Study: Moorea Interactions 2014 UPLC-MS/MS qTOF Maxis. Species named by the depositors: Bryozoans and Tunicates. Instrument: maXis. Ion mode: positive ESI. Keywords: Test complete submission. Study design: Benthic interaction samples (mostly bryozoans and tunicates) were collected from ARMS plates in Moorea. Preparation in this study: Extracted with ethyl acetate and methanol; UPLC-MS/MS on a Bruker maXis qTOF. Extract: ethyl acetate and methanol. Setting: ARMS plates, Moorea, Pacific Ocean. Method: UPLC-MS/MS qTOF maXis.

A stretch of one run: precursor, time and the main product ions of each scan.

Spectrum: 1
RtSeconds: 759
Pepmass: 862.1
M/Z|Relative intensity
226.6|999
158.7|182
858.2|170
857.4|122
362.3|99
294.5|92
858.3|90
862.4|90
769.6|87
294.7|84
590.6|78
236.7|76
294.7|72
856.3|70
856.6|70
91.5|69
106.9|67
857.2|67
147.6|66
239.0|66
830.3|66
432.2|64
92.1|63
112.7|63
200.8|63
656.4|61
686.4|61
701.3|61

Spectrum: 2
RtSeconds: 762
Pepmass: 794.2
M/Z|Relative intensity
226.6|999
158.7|484
122.2|100
724.4|98
307.8|90
340.7|88
129.6|86
154.8|86
159.7|84
228.6|84
791.5|84
430.2|82
518.2|82
653.5|82
45.9|80
772.3|80
53.9|78
104.6|78
135.9|78
637.8|78
794.2|78
403.7|76
557.1|76
242.7|74
792.2|71
132.5|69
183.8|69
220.7|69

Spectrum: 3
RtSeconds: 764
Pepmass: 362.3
M/Z|Relative intensity
158.7|999
360.7|342
360.7|262
226.6|214
90.8|211
360.6|211
362.6|179
238.6|150
124.2|147
304.8|144
243.1|139
332.6|125
359.8|123
71.5|120
145.6|120
239.9|120
227.6|118
302.7|118
276.7|112
299.7|112
157.7|104
362.6|104
359.6|102
136.9|99
260.8|99
296.7|99
96.2|96
359.7|96

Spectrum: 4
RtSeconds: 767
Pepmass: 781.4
M/Z|Relative intensity
252.7|999
226.6|906
183.8|785
270.7|514
388.7|493
430.3|457
362.4|414
130.9|400
643.6|385
660.7|378
224.7|364
216.6|357
302.2|350
777.3|350
781.5|335
158.7|321
178.0|321
254.7|321
509.5|321
714.5|321
121.9|314
238.7|314
430.2|314
208.8|307
779.5|307
163.8|300
625.6|300
162.8|293

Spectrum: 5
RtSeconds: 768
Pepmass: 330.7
M/Z|Relative intensity
330.7|999
138.8|370
269.8|355
330.7|333
148.8|318
179.8|318
214.8|311
146.9|296
263.7|289
262.8|259
216.7|207
261.7|133
155.3|96
176.9|74
140.8|37

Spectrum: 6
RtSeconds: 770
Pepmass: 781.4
M/Z|Relative intensity
643.6|999
252.7|791
226.6|773
122.9|511
778.5|387
644.6|380
216.6|333
321.2|315
183.8|309
714.4|303
779.4|303
306.7|297
707.6|297
322.6|274
643.4|274
192.8|268
567.7|268
627.6|268
72.4|262
342.7|262
360.6|262
388.7|262
205.8|256
625.5|256
103.3|250
320.7|250
388.0|250
400.6|250

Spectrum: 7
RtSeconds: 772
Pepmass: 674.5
M/Z|Relative intensity
519.7|999
520.7|678
538.6|471
299.2|464
670.5|457
674.5|457
674.4|435
357.3|428
670.6|407
362.3|378
279.8|371
161.8|364
604.5|364
431.2|357
226.6|335
250.1|335
430.2|335
645.8|335
436.5|328
670.5|328
410.2|321
488.6|321
600.5|321
608.5|321
331.8|314
518.9|314
148.7|307
257.2|307

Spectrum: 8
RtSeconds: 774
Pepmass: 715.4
M/Z|Relative intensity
643.6|999
324.8|853
645.6|784
226.6|655
374.3|655
338.8|620
574.6|586
644.6|568
710.6|560
712.5|508
713.5|491
710.6|474
106.9|456
338.8|439
593.2|431
540.9|413
85.7|405
138.9|405
136.9|396
712.4|396
352.5|388
446.4|379
179.9|370
443.2|370
181.7|362
243.5|362
262.8|362
356.5|362

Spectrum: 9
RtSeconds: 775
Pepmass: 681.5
M/Z|Relative intensity
681.5|999
678.4|674
607.4|581
229.6|480
541.6|480
89.6|449
226.6|434
134.8|403
210.7|403
614.6|372
216.6|364
446.6|364
422.5|356
557.6|356
371.6|349
677.4|349
679.6|349
420.2|341
430.6|341
665.1|341
538.2|333
676.5|333
434.2|325
606.4|318
383.8|310
494.5|302
291.1|294
679.8|294

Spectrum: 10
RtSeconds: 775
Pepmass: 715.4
M/Z|Relative intensity
338.8|999
643.6|992
362.3|790
644.6|775
158.7|679
226.6|649
242.5|649
324.8|626
693.6|544
710.6|529
712.4|515
712.5|455
102.1|447
712.5|425
715.5|418
713.4|395
328.7|388
361.6|380
379.3|373
622.0|373
430.2|365
572.6|365
628.1|365
136.9|358
434.2|358
713.5|358
325.8|350
418.6|350

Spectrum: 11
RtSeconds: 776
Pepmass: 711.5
M/Z|Relative intensity
643.6|999
666.4|463
644.6|442
226.6|385
556.6|356
370.6|282
428.7|242
708.6|237
139.8|225
165.8|221
260.8|221
569.9|213
202.7|205
362.4|205
598.6|205
447.0|197
553.5|197
338.8|192
571.6|192
216.6|188
324.8|188
384.6|188
452.4|188
485.6|188
428.6|184
552.5|180
242.5|176
371.6|176

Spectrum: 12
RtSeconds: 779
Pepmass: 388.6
M/Z|Relative intensity
388.6|999
122.9|225
160.8|207
103.1|203
250.7|185
282.4|172
319.7|167
327.7|163
314.7|159
386.6|159
187.6|150
189.6|150
281.2|150
75.3|145
364.2|145
213.7|141
326.6|141
300.7|136
337.4|136
340.7|128
332.6|119
328.7|106
332.8|40
216.5|22

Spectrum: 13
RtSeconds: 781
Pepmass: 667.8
M/Z|Relative intensity
430.2|999
226.6|920
665.4|622
665.5|552
664.5|508
667.6|508
566.0|491
310.7|473
392.4|464
46.7|447
396.4|438
663.4|438
362.4|430
667.5|430
663.4|421
664.5|403
151.8|377
362.4|368
640.8|359
83.5|350
274.7|342
498.1|342
666.2|342
396.4|333
466.6|333
328.6|324
665.5|324
380.7|315

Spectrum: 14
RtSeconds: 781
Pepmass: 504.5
M/Z|Relative intensity
504.5|999
502.5|706
370.6|678
502.6|578
444.6|550
487.6|458
232.5|422
502.5|422
174.8|412
226.6|412
300.7|403
501.6|403
292.7|394
486.6|394
310.7|385
164.8|376
504.6|376
124.9|367
330.7|367
87.7|358
404.6|358
388.7|348
432.7|348
436.6|348
306.6|339
417.6|339
228.6|330
298.9|330

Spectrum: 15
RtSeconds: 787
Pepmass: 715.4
M/Z|Relative intensity
226.6|999
324.8|946
377.7|673
338.8|598
654.6|401
242.5|377
391.7|371
339.7|360
710.5|360
181.7|354
655.4|354
430.2|337
158.7|319
672.4|319
458.5|313
124.9|308
574.6|296
576.6|296
46.8|290
324.8|284
375.4|284
713.6|284
84.6|273
120.9|273
214.8|267
452.4|267
666.4|267
244.5|256

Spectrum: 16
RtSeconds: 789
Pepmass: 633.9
M/Z|Relative intensity
226.6|999
362.4|759
430.2|308
294.5|137
158.7|131
363.4|73
498.1|62
227.6|59

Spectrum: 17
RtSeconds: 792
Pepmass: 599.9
M/Z|Relative intensity
226.6|999
430.2|747
362.4|638
595.6|416
227.6|353
262.7|248
566.0|248
124.8|235
596.6|206
105.8|193
127.4|189
431.2|180
158.7|176
105.0|172
386.6|168
431.2|168
123.9|164
356.3|164
518.0|164
380.3|155
593.0|151
159.7|147
200.9|143
267.7|143
429.5|143
473.5|143
397.3|139
513.0|139

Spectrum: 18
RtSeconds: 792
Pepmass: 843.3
M/Z|Relative intensity
226.6|999
158.7|586
430.2|377
294.5|345
498.1|303
362.4|296
843.2|293
363.4|283
759.3|235
784.3|203
773.3|187
315.9|184
628.4|177
782.3|174
706.4|171
785.3|171
242.5|167
800.1|167
125.7|164
123.8|155
221.6|151
227.6|151
98.8|148
160.7|148
823.4|148
115.1|142
116.6|142
432.3|142

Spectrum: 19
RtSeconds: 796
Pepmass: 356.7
M/Z|Relative intensity
220.6|999
252.0|636
226.6|555
280.4|555
333.4|545
250.5|525
308.3|504
319.6|504
356.3|495
331.3|474
287.4|464
198.8|454
356.6|454
136.7|434
172.7|434
248.5|434
343.1|434
139.8|424
214.6|424
313.4|424
343.1|424
200.6|414
248.6|414
292.4|414
315.7|404
156.7|394
308.9|394
240.8|383

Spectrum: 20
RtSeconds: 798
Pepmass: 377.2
M/Z|Relative intensity
263.9|999
275.0|578
323.4|578
295.1|559
350.7|522
348.2|504
49.0|495
138.8|486
232.6|477
351.9|477
187.8|467
370.1|467
193.7|440
370.8|440
128.3|431
329.9|431
190.9|422
244.6|422
247.9|422
140.7|412
143.8|412
202.3|412
270.5|412
363.8|412
253.2|403
324.7|403
178.0|394
268.7|385

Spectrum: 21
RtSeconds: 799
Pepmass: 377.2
M/Z|Relative intensity
263.9|999
154.7|884
232.6|788
374.7|624
297.4|586
209.6|557
312.7|519
319.4|519
295.4|509
332.4|509
62.0|490
186.6|471
307.6|471
318.9|471
342.3|461
374.6|461
137.7|451
159.7|451
232.7|451
250.5|442
264.9|442
330.6|442
195.8|432
231.8|432
256.8|432
309.8|432
314.7|432
195.7|423

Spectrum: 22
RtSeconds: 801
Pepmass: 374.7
M/Z|Relative intensity
263.8|999
218.9|721
335.9|696
238.5|658
324.8|645
132.7|619
312.5|607
268.0|582
193.8|569
372.6|569
195.8|557
314.4|531
233.8|519
319.4|493
371.7|493
374.6|493
262.7|480
286.4|480
317.4|468
346.3|468
217.6|443
237.5|443
292.4|443
342.5|443
356.2|430
172.7|417
354.6|417
366.6|417

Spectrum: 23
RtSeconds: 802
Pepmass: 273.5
M/Z|Relative intensity
232.6|999
210.6|598
273.8|562
63.0|491
211.6|482
208.8|473
186.6|428
231.5|428
229.9|419
156.6|410
269.5|410
191.6|401
192.6|401
208.6|401
214.6|401
218.6|392
103.9|384
234.6|384
174.6|357
270.8|357
152.3|348
173.8|348
216.8|348
172.8|339
228.6|339
273.7|330
228.8|277
135.0|187

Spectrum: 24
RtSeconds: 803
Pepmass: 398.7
M/Z|Relative intensity
356.7|999
338.3|479
252.2|393
365.5|341
77.4|329
301.9|329
316.6|318
311.9|306
347.7|300
315.4|294
366.2|294
263.8|289
124.4|271
248.5|271
313.6|271
377.2|271
214.6|266
316.7|266
318.7|266
239.7|260
353.3|260
396.6|260
224.7|254
267.5|254
368.6|254
379.2|254
195.7|248
327.8|248

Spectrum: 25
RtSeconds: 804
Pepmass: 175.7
M/Z|Relative intensity
175.9|999
138.7|648
94.9|542
122.8|500
106.8|457
103.8|446
142.8|446
152.8|446
156.7|436
105.7|414
131.9|414
159.9|414
150.7|393
113.8|308
156.7|266
107.5|149

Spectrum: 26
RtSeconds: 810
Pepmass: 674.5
M/Z|Relative intensity
520.7|999
519.7|978
279.8|652
437.3|631
501.7|610
521.7|579
490.7|526
553.9|505
134.8|484
164.9|473
137.9|442
92.9|421
479.1|410
264.9|400
512.9|400
599.5|400
603.9|400
175.4|389
535.7|389
263.9|379
502.7|379
589.6|368
499.1|358
67.3|347
499.7|337
382.1|305
637.7|305
360.3|294

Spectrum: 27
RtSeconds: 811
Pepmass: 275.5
M/Z|Relative intensity
234.6|999
216.6|399
198.6|240
217.6|229
203.6|198
138.7|173
234.5|168
200.7|148
168.7|140
248.5|140
201.6|137
60.4|134
134.7|131
182.6|131
191.6|131
118.4|128
229.9|128
101.9|109
221.1|98
273.8|89
272.7|73
204.1|50
234.8|50

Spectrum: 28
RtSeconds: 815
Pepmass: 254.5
M/Z|Relative intensity
234.6|999
140.9|326
201.1|316
46.5|290
121.9|260
216.6|260
232.6|245
192.8|240
129.8|235
124.8|224
236.6|214
217.6|209
240.1|209
252.6|209
165.6|189
203.6|184
226.6|178
239.7|178
216.6|173
142.7|163
195.7|158
235.2|133

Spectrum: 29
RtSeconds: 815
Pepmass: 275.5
M/Z|Relative intensity
198.6|999
234.6|573
216.6|518
200.6|417
194.6|399
185.8|321
72.9|289
247.0|229
82.6|225
105.8|225
99.2|220
105.9|215
56.3|211
235.6|211
160.7|206
183.6|206
178.7|202
185.6|202
195.6|197
168.1|179
87.9|174
182.8|156
189.9|133
273.8|124
109.1|96
199.0|69
235.3|60
255.2|55

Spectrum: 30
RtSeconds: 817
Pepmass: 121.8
M/Z|Relative intensity
121.9|999
85.2|610
106.9|515
109.8|505
107.9|452
49.6|358

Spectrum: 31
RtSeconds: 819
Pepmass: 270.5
M/Z|Relative intensity
138.7|999
224.5|608
95.3|564
188.7|521
232.6|510
174.3|478
174.7|478
258.0|456
167.6|445
203.6|445
171.6|423
218.6|423
234.6|423
242.7|423
229.6|401
192.7|380
217.6|380
224.7|304

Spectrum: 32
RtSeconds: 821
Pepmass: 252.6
M/Z|Relative intensity
198.6|999
216.6|722
236.6|562
234.6|508
162.7|482
174.7|482
89.7|455
165.8|446
218.6|446
157.9|428
166.7|410
185.8|410
157.2|392
180.7|383
199.1|383
122.8|375
126.8|375
128.5|375
138.7|375
200.9|375
130.9|321
199.2|152

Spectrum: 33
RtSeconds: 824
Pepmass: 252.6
M/Z|Relative intensity
234.6|999
198.6|727
216.6|392
221.6|340
147.2|335
96.4|318
235.6|295
164.7|290
203.6|290
216.6|284
174.7|278
68.3|272
199.6|272
146.7|261
165.6|250
186.2|244
205.6|244
139.7|238
208.1|187
212.9|119
199.0|102
118.9|80
205.1|51

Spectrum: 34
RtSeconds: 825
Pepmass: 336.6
M/Z|Relative intensity
276.5|999
294.5|497
312.4|323
258.5|309
182.8|270
176.7|260
297.5|251
278.5|227
106.9|222
212.7|222
104.5|217
125.7|203
260.5|203
268.7|198
278.4|193
290.4|193
224.8|183
314.4|183
250.7|179
178.8|174
191.0|145
191.8|140
255.8|92
315.3|92
276.8|72
276.8|58
189.0|53

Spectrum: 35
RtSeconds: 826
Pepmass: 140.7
M/Z|Relative intensity
116.8|999
102.8|212
118.6|141
112.7|50

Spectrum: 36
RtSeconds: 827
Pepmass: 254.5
M/Z|Relative intensity
234.6|999
198.6|768
208.1|268
200.1|248
216.6|248
146.7|244
254.6|228
216.3|211
97.8|207
173.7|207
200.6|207
138.8|203
143.7|195
165.6|195
180.0|191
208.2|191
156.7|183
185.5|183
143.8|179
174.7|179
191.6|179
97.1|162
213.8|158
135.1|134
204.8|130
216.8|126
118.1|97
187.8|65

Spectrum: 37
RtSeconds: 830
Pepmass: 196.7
M/Z|Relative intensity
174.7|999
138.7|988
156.7|962
120.8|549
137.8|288
81.0|272
106.8|272
130.8|256
148.9|246
122.8|241
152.5|241
139.7|225
194.7|220
58.4|209
134.7|204
137.6|204
160.7|204
114.8|199
136.2|199
92.0|105
177.0|63

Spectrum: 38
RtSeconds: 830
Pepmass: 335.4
M/Z|Relative intensity
295.5|999
294.5|849
276.5|691
258.5|563
260.5|503
196.6|466
205.6|458
253.0|458
235.6|428
218.1|421
290.4|413
239.6|406
181.6|398
190.8|391
55.3|383
296.9|383
134.8|361
296.6|361
300.4|353
226.8|330
159.1|248
206.8|225
262.0|150
163.0|60
304.1|53

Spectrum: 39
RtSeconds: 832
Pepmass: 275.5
M/Z|Relative intensity
216.6|999
234.6|793
198.6|586
217.6|559
235.6|519
243.0|380
254.6|353
201.6|346
155.3|340
168.7|340
180.6|340
252.6|340
52.8|313
271.5|307
134.7|300
176.7|300
211.6|300
105.0|280
183.0|246
258.7|233
211.9|227
127.1|173
121.0|166
200.9|127
234.8|127

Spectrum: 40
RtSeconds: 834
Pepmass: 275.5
M/Z|Relative intensity
234.6|999
216.6|988
198.6|525
165.6|277
236.6|218
262.5|218
148.8|203
180.7|203
199.6|200
200.6|196
192.6|189
178.6|185
178.7|185
193.6|181
199.6|181
202.6|181
256.0|181
275.8|166
235.1|163
111.9|159
221.8|155
60.0|122
170.2|115
203.0|104
231.9|85

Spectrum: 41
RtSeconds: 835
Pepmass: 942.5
M/Z|Relative intensity
942.5|999
673.7|328
729.6|294
266.9|211
133.8|189
899.3|189
681.6|183
844.3|166
110.8|161
837.4|144
942.6|139
529.8|128
91.2|78
921.2|67
113.7|33

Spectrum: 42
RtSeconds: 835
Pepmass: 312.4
M/Z|Relative intensity
294.5|999
276.5|731
273.5|714
259.5|580
278.5|553
258.5|544
252.5|526
136.7|517
206.6|517
148.6|481
167.6|481
260.5|446
178.0|428
248.0|428
254.5|419
312.4|419
233.5|410
186.9|392
251.5|392
270.0|392
58.9|383
271.0|348
312.7|321
148.2|312
214.8|294
246.0|294
106.9|285
166.9|196

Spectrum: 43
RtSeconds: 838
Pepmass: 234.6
M/Z|Relative intensity
234.6|999
178.6|476
186.6|396
176.7|389
234.9|349
50.3|335
113.8|335
45.1|329
163.7|329
142.7|315
198.6|315
218.6|315
193.6|302
76.0|295
185.7|295
198.6|282
234.8|282
125.7|275
174.7|268
132.9|208
199.2|121
169.2|94
128.2|34

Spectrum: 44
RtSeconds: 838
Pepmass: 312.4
M/Z|Relative intensity
276.5|999
294.5|598
293.0|500
192.6|462
312.4|447
269.5|424
170.6|409
229.3|394
208.5|379
263.5|363
273.0|356
121.8|333
152.7|333
295.4|333
244.1|310
253.5|303
304.4|272
151.6|265
259.5|265
286.5|257
226.1|227
232.2|166
231.1|114

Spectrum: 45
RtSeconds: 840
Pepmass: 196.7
M/Z|Relative intensity
174.7|999
120.8|658
138.7|559
156.7|559
152.7|238
47.4|226
112.3|197
175.7|197
61.7|185
179.7|185
134.7|165
176.7|165
112.8|156
153.7|156
119.9|152
140.7|152
157.7|152
132.9|140
175.0|107
